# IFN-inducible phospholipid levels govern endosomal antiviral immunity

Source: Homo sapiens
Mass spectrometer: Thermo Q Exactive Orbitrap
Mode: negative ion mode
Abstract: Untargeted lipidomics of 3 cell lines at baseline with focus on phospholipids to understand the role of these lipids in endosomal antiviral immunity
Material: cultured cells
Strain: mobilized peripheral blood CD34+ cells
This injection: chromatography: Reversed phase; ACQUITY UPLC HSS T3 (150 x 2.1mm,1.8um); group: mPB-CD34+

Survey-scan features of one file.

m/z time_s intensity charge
1097.027 68 5.4e5 -
582.982 68 5.4e5 -
938.963 68 4.6e5 -
1275.048 68 4.5e5 -
1030.993 68 4.0e5 -
692.951 68 4.0e5 -
1179.030 68 3.8e5 -
790.972 68 3.6e5 -
528.947 68 2.8e5 -
739.002 68 2.6e5 -
1053.002 68 2.5e5 -
883.005 68 2.5e5 -
169.302 68 2.2e5 -
799.003 69 2.5e6 1
881.006 69 1.8e6 -
963.009 69 1.6e6 -
320.998 69 1.4e6 -
388.985 69 1.1e6 -
702.984 69 9.8e5 -
620.980 69 9.0e5 -
1045.012 69 8.8e5 -
784.987 69 7.2e5 -
538.977 69 6.8e5 -
866.989 69 6.5e5 1
948.993 69 5.9e5 -
664.986 69 5.8e5 -
746.991 69 5.6e5 -
1127.013 69 5.5e5 -
837.003 69 4.7e5 -
919.007 69 3.8e5 -
156.990 69 3.6e5 -
456.973 69 3.5e5 -
732.975 69 3.5e5 -
481.984 69 3.4e5 -
650.970 69 2.4e5 -
610.971 71 8.0e5 -
672.994 71 6.7e5 -
590.990 71 5.7e5 -
700.943 71 5.1e5 -
656.999 71 2.8e5 -
